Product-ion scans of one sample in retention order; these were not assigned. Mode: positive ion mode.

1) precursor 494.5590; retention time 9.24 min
       Product m/z relative abundance
           158.962                  3
           213.131                  3
           221.935                  3
           226.951                 12
           243.280                  3
           288.925                  4
           294.935                  3
           356.913                  3
           443.082                  3
           455.122                  3
           490.813                  3
           492.295                  3
           492.549                  7
           494.564                100

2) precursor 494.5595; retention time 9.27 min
       Product m/z relative abundance
           135.011                  3
           156.142                  4
           173.078                  3
           226.951                  6
           236.050                  3
           288.924                  6
           310.827                  4
           362.925                  3
           383.196                  3
           393.671                  3
           402.245                  3
           477.807                  3
           492.547                 10
           494.564                100

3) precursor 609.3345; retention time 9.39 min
       Product m/z relative abundance
           135.002                  7
           178.099                  7
           200.954                  7
           226.960                  8
           369.925                  8
           415.239                  6
           421.242                 11
           422.230                  6
           479.256                 11
           535.303                  8
           581.305                 10
           595.339                  8
           606.348                  7
           609.343                100

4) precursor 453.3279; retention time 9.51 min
       Product m/z relative abundance
           180.005                  6
           210.195                  6
           250.936                  6
           289.087                  5
           333.285                  5
           337.848                  6
           360.891                  6
           384.201                  6
           385.228                  5
           394.215                  6
           419.246                  7
           450.260                  7
           451.308                  8
           453.332                100

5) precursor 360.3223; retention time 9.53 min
       Product m/z relative abundance
            89.059                  3
           105.070                  9
           122.098                  8
           149.023                  3
           158.961                  6
           224.891                  3
           226.952                 13
           256.265                  5
           273.065                  4
           293.158                  4
           313.209                  3
           341.200                  3
           358.263                  3
           360.326                100

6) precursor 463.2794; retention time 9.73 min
       Product m/z relative abundance
           125.980                100
           134.969                 73
           203.114                100
           226.951                 98
           242.286                 82
           272.200                 82
           308.182                 98
           330.824                 98
           333.723                 90
           373.702                 84
           392.919                 77
           431.788                 88
           460.431                100
           461.174                 88

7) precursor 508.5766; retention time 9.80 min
       Product m/z relative abundance
           158.964                  3
           164.097                  3
           243.937                  3
           252.871                  3
           254.139                  3
           256.294                  3
           270.313                  3
           276.151                  3
           279.108                  3
           373.799                  3
           471.105                  4
           488.740                  3
           505.340                  3
           508.581                100

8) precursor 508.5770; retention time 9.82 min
       Product m/z relative abundance
           118.077                  4
           232.127                  4
           245.952                  4
           256.300                  6
           284.853                  3
           314.245                  4
           373.207                  3
           375.945                  3
           437.240                  6
           438.235                  3
           471.809                  3
           505.317                  6
           506.496                  3
           508.582                100

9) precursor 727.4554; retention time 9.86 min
       Product m/z relative abundance
           105.068                  7
           131.086                  9
           138.956                  8
           226.947                 14
           320.860                  8
           349.189                  8
           437.290                  8
           492.250                 10
           524.828                 10
           580.214                  8
           593.116                  7
           695.436                 10
           725.524                  8
           727.459                100

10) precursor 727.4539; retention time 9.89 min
       Product m/z relative abundance
           158.962                 10
           169.124                 12
           200.957                 10
           226.953                 25
           362.931                 11
           388.860                  9
           391.167                 10
           470.768                 10
           487.018                 14
           658.397                 11
           685.429                 12
           695.940                  9
           725.440                 10
           727.460                100

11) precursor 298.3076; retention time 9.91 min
       Product m/z relative abundance
            97.028                  2
           116.949                  3
           159.964                  3
           173.007                  2
           177.109                  2
           184.888                  2
           202.911                  3
           217.160                  3
           220.880                  2
           237.258                  2
           260.134                  2
           265.000                  3
           283.169                  3
           298.309                100

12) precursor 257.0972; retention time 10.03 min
       Product m/z relative abundance
           154.134                  6
           179.117                  6
           213.003                  6
           220.213                  6
           255.118                 13
           255.197                  8
           257.099                100

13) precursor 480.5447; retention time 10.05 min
       Product m/z relative abundance
           140.960                  2
           157.962                  2
           271.335                  2
           275.081                  2
           299.061                  2
           365.414                  3
           392.759                  2
           411.734                  3
           437.024                  2
           441.294                  3
           441.330                  5
           463.247                  2
           478.387                  2
           480.550                100

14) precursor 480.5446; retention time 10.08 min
       Product m/z relative abundance
           112.046                  2
           155.144                  2
           200.100                  2
           226.241                  2
           242.282                  2
           256.298                  2
           292.235                  2
           311.177                  2
           343.272                  2
           411.718                  2
           417.235                  2
           444.799                  2
           461.330                  3
           480.549                100

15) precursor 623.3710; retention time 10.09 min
       Product m/z relative abundance
           119.050                 10
           459.221                 10
           460.220                  9
           535.261                  8
           561.282                 38
           562.288                 29
           579.289                  8
           593.278                 11
           594.262                  8
           620.294                 11
           620.331                 12
           621.306                100
           621.372                  9
           623.371                  8

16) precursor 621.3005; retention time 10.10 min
       Product m/z relative abundance
           158.961                  4
           226.952                  3
           265.964                  3
           362.931                  3
           460.223                  6
           461.230                  3
           474.236                  2
           533.248                  3
           561.284                 19
           562.286                  6
           593.276                  7
           619.355                  3
           619.390                  3
           621.306                100

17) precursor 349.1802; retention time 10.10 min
       Product m/z relative abundance
           129.986                  7
           174.103                  8
           307.216                  6
           331.271                 10
           344.356                 11
           347.131                  7
           347.160                 15
           347.220                  7
           349.180                100

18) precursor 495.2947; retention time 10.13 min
       Product m/z relative abundance
           158.973                  2
           225.055                  2
           226.952                 12
           242.288                  2
           362.929                  6
           373.193                  2
           430.906                  2
           438.668                  2
           455.119                  2
           474.267                  2
           492.544                  6
           492.823                  2
           493.555                  2
           495.298                100

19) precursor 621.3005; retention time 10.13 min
       Product m/z relative abundance
           148.119                  5
           151.134                  5
           433.441                  5
           461.235                  6
           492.236                  5
           493.225                  6
           496.301                  5
           519.254                  5
           561.285                 30
           562.291                 17
           617.426                  5
           619.387                  6
           619.430                  9
           621.306                100

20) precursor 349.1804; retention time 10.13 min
       Product m/z relative abundance
           121.964                  5
           133.085                  6
           217.084                  6
           226.954                  9
           278.889                  5
           281.908                  6
           291.134                  8
           347.076                  6
           347.120                  6
           347.154                 10
           349.183                100

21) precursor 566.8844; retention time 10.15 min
       Product m/z relative abundance
           158.968                 45
           210.120                 34
           226.948                100
           227.953                 27
           230.989                 29
           259.087                 30
           294.938                 38
           330.859                 31
           362.925                 73
           363.925                 29
           430.919                 46
           432.915                 29
           535.375                 29
           541.104                 27

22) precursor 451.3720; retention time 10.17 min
       Product m/z relative abundance
           180.056                  6
           216.921                  5
           242.925                  5
           313.076                  6
           314.179                  7
           323.294                  5
           342.926                  6
           353.149                  7
           389.273                  6
           413.262                 12
           437.403                  6
           448.259                  5
           449.293                  7
           451.377                100

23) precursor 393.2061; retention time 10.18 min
       Product m/z relative abundance
           149.024                 12
           149.053                  7
           150.136                  6
           225.031                  6
           243.754                  8
           249.913                  5
           325.157                  5
           331.177                  5
           332.007                  5
           390.176                  7
           391.187                  6
           391.278                  5
           393.210                100

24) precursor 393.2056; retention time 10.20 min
       Product m/z relative abundance
           102.053                  7
           149.022                  8
           165.042                  6
           175.144                  5
           187.901                  8
           217.841                  6
           233.032                  6
           323.877                  5
           350.063                  5
           390.214                  7
           391.115                  6
           391.159                  6
           391.237                  6
           393.210                100

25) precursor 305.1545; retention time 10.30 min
       Product m/z relative abundance
           157.001                  8
           159.105                  6
           221.893                  7
           238.907                  5
           303.156                  7
           303.204                  6
           305.158                100

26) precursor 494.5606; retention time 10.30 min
       Product m/z relative abundance
           158.962                  5
           221.919                  5
           226.950                 27
           270.315                  6
           325.157                  5
           428.282                  6
           452.492                  8
           455.341                  7
           455.376                  5
           461.313                  5
           489.807                  5
           492.249                  5
           492.545                  8
           494.565                100

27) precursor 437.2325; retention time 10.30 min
       Product m/z relative abundance
           186.907                  7
           229.124                  8
           252.875                  7
           300.981                  7
           320.859                  9
           362.927                  6
           367.238                  7
           373.819                  6
           388.829                  7
           434.209                  8
           434.287                  7
           435.214                  6
           435.249                  6
           437.236                100

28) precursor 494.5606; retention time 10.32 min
       Product m/z relative abundance
            90.979                  6
           151.152                  6
           158.970                  6
           226.954                 22
           246.824                  8
           288.921                 10
           349.163                  6
           357.120                  6
           362.927                 13
           427.282                 10
           463.264                  6
           471.796                  6
           492.302                 10
           494.565                100

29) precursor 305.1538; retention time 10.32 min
       Product m/z relative abundance
            90.977                  5
           128.953                  5
           238.898                  6
           303.104                  9
           303.125                  5
           305.156                100

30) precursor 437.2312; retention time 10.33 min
       Product m/z relative abundance
           149.021                  8
           183.180                  7
           184.891                  7
           232.097                  7
           252.883                  7
           263.955                  6
           301.139                  8
           319.136                  6
           320.876                 13
           419.148                  6
           421.832                  7
           434.772                  7
           435.208                  6
           437.236                100

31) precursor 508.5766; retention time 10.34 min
       Product m/z relative abundance
            98.989                  2
           156.072                  2
           170.094                  2
           256.302                  5
           270.323                  2
           271.322                  3
           306.892                  3
           308.932                  3
           437.237                  3
           449.787                  2
           459.789                  2
           506.540                  3
           506.569                  6
           508.582                100

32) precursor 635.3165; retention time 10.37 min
       Product m/z relative abundance
           158.963                  9
           226.953                 10
           362.924                 10
           430.916                  7
           460.218                  5
           461.230                  7
           561.287                 38
           562.285                 15
           563.302                 15
           564.303                  8
           566.892                  7
           589.285                  5
           633.424                  6
           635.322                100

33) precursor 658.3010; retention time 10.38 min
       Product m/z relative abundance
           122.101                  8
           175.102                  7
           184.891                  8
           200.957                  7
           252.874                  8
           275.240                  8
           294.939                  7
           419.185                  7
           456.841                  9
           539.232                 20
           585.277                  9
           596.397                  7
           622.396                  7
           658.307                100

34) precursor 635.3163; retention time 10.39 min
       Product m/z relative abundance
           226.953                  8
           362.927                  7
           430.912                  5
           461.234                  6
           487.249                  3
           533.255                  3
           535.272                  2
           561.284                 22
           562.289                 13
           563.299                 10
           564.307                  4
           569.317                  3
           589.280                  3
           635.323                100

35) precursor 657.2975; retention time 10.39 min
       Product m/z relative abundance
           184.892                  4
           209.054                  5
           226.953                  7
           265.954                  4
           320.862                  4
           340.994                  5
           438.260                  4
           480.550                  4
           503.242                  4
           539.244                  5
           541.224                  4
           564.935                  4
           655.370                  5
           657.304                100

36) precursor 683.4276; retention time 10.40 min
       Product m/z relative abundance
           158.965                  9
           226.950                 12
           294.946                  9
           388.853                  8
           445.329                  7
           520.575                  7
           613.305                  8
           613.350                  8
           637.519                  7
           638.504                  7
           646.428                 10
           680.276                  8
           680.459                  8
           683.433                100

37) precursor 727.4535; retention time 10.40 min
       Product m/z relative abundance
           184.891                  9
           226.953                 13
           252.877                 19
           285.055                  8
           302.993                  8
           319.221                  8
           367.929                  8
           469.944                 10
           472.912                  8
           634.864                  7
           657.302                 10
           658.299                  9
           685.438                  9
           727.458                100

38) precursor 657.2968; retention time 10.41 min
       Product m/z relative abundance
           100.113                  4
           122.104                  4
           171.063                  4
           320.956                  3
           398.260                  5
           456.836                  6
           504.904                  5
           522.607                  4
           539.237                  4
           613.552                  4
           634.459                  3
           654.890                  5
           655.383                  6
           657.303                100

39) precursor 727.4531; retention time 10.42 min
       Product m/z relative abundance
           214.119                  9
           216.918                  8
           242.929                  9
           321.865                  8
           497.456                 10
           502.778                  8
           572.900                  8
           573.867                  8
           585.302                  8
           657.306                 18
           685.434                  8
           708.470                  9
           725.408                 11
           727.462                100

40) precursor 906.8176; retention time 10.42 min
       Product m/z relative abundance
           226.951                100
           268.961                 13
           294.939                 15
           362.929                 16
           430.910                 13
           453.359                 17
           480.564                 15
           498.895                 20
           566.256                 14
           566.883                 12
           634.883                 14
           702.865                 23
           903.573                 24
           904.555                 13

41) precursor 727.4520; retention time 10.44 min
       Product m/z relative abundance
           172.124                 11
           226.954                 13
           281.114                  9
           386.976                  8
           430.903                  9
           442.876                  8
           488.786                  8
           524.822                 11
           559.561                  8
           592.793                 10
           643.331                  8
           685.432                  9
           724.491                 10
           727.461                100

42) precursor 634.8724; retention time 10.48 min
       Product m/z relative abundance
           142.070                 11
           158.963                 23
           215.049                 10
           218.100                 11
           226.949                 62
           227.948                 10
           294.942                 10
           362.927                100
           377.301                 10
           430.915                 77
           431.915                 13
           499.940                 15
           561.279                 11
           569.309                 15

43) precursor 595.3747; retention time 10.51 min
       Product m/z relative abundance
           156.070                  9
           226.960                  8
           233.193                  8
           294.941                  9
           300.129                  8
           301.810                 10
           311.300                  9
           320.872                  9
           324.899                  8
           362.927                  9
           388.846                 10
           430.910                 15
           525.278                 19
           595.379                100

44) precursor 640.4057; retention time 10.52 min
       Product m/z relative abundance
           150.131                 20
           184.891                 17
           228.955                 17
           283.262                 42
           284.890                 16
           339.155                 19
           527.882                 15
           557.346                 17
           569.303                 24
           573.418                 16
           637.335                 34
           638.328                 16
           638.675                 16
           640.412                100

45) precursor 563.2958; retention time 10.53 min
       Product m/z relative abundance
           158.962                  7
           226.951                  7
           362.926                 12
           435.256                  7
           436.251                  6
           447.217                  9
           461.231                  7
           507.273                 11
           535.274                 19
           535.308                 11
           536.275                  7
           536.308                  9
           561.389                 10
           563.301                100

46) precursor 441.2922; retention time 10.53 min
       Product m/z relative abundance
           137.046                  9
           171.011                  7
           188.103                  7
           190.867                 10
           226.954                  9
           238.898                  7
           260.888                 10
           303.194                  8
           316.157                  7
           335.256                  8
           404.747                  8
           439.242                  7
           439.299                  7
           441.297                100

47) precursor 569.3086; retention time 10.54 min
       Product m/z relative abundance
           158.963                 30
           160.962                  9
           184.918                  8
           226.953                 47
           242.928                  8
           294.940                 29
           362.926                 27
           364.925                 12
           430.913                 31
           435.112                  9
           437.194                  8
           522.569                  8
           549.328                 10
           569.313                100

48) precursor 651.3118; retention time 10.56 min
       Product m/z relative abundance
           158.963                  7
           226.950                  9
           450.242                  5
           463.211                  9
           477.221                  9
           478.229                 14
           561.279                  7
           563.266                  7
           564.278                  8
           578.286                 35
           579.287                 27
           580.293                 14
           649.447                  8
           651.315                100

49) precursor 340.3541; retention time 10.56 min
       Product m/z relative abundance
           135.006                  6
           184.883                  6
           235.123                  6
           255.130                  6
           269.966                  8
           270.856                  5
           301.136                  6
           326.173                  5
           340.358                100

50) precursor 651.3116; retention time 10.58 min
       Product m/z relative abundance
           226.953                  9
           362.924                  4
           463.210                  6
           464.209                  5
           477.221                  6
           478.235                  4
           533.257                  8
           561.290                  8
           564.269                  7
           578.288                 23
           579.285                 13
           623.268                  4
           649.447                  6
           651.316                100

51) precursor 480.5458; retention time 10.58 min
       Product m/z relative abundance
           175.002                  3
           177.117                  2
           188.103                  3
           210.113                  3
           226.954                  2
           228.276                  3
           257.311                  3
           315.159                  3
           396.141                  2
           441.294                 18
           442.299                  8
           443.312                  5
           452.495                  2
           480.549                100

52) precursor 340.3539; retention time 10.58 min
       Product m/z relative abundance
           103.038                  6
           130.124                  5
           135.001                  9
           315.152                  5
           338.104                  5
           338.136                  4
           340.358                100

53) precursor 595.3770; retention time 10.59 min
       Product m/z relative abundance
           173.076                 10
           184.891                 23
           226.947                 11
           258.903                  7
           283.966                  7
           309.123                  7
           430.917                 10
           503.246                 12
           524.821                  7
           526.291                 10
           549.278                 10
           593.277                 14
           593.430                 11
           595.381                100

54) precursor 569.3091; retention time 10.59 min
       Product m/z relative abundance
           129.999                  7
           156.072                  7
           158.963                 25
           226.952                 31
           227.953                  7
           265.963                  7
           362.925                 35
           363.924                  7
           365.961                  7
           430.912                  9
           520.584                  8
           520.959                  7
           536.589                  8
           569.310                100

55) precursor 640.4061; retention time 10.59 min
       Product m/z relative abundance
           171.057                 29
           200.948                 42
           228.961                 31
           254.155                 31
           266.966                 30
           283.266                 49
           284.272                 30
           325.065                 30
           337.131                 29
           427.285                 39
           569.315                 35
           606.389                 40
           637.314                 37
           640.406                100

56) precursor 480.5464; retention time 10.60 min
       Product m/z relative abundance
           158.974                  2
           188.100                  2
           203.143                  1
           243.944                  2
           256.297                  2
           265.963                  2
           270.315                  3
           342.269                  1
           377.246                  2
           415.250                  1
           441.296                 30
           442.301                  9
           474.206                  1
           480.550                100

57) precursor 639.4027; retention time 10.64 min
       Product m/z relative abundance
           129.990                  8
           142.053                  8
           158.960                  8
           265.964                  9
           283.258                  9
           311.303                 15
           364.938                  9
           432.923                  9
           469.913                  9
           569.310                 18
           570.321                  9
           617.737                  9
           637.295                 11
           639.406                100

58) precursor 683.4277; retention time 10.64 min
       Product m/z relative abundance
           158.965                 11
           185.080                  9
           189.087                  9
           211.104                  9
           226.954                 12
           362.929                 11
           430.917                 14
           441.289                 10
           513.271                  9
           542.225                  9
           613.316                 16
           642.281                 12
           679.460                 11
           683.431                100

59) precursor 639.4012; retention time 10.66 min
       Product m/z relative abundance
           108.081                 15
           158.962                 15
           251.077                  9
           252.173                 10
           261.106                 10
           265.963                  8
           296.338                  9
           311.294                 10
           503.062                  9
           508.158                  8
           570.304                 21
           593.299                  8
           636.389                 11
           639.404                100

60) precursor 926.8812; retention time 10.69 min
       Product m/z relative abundance
           174.933                 10
           226.952                 20
           242.918                  8
           272.976                 10
           422.920                  8
           430.912                  9
           465.960                  8
           508.580                100
           509.582                 65
           510.586                  9
           540.884                 10
           593.813                  9
           651.876                 14
           824.532                  8

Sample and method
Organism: Cyanobacteria
Instrument: maXis
Preparation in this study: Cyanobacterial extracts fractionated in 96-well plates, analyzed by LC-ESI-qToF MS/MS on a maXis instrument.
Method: LC-ESI-qToF MS/MS, maXis
Study: Cyanobacteria
Repository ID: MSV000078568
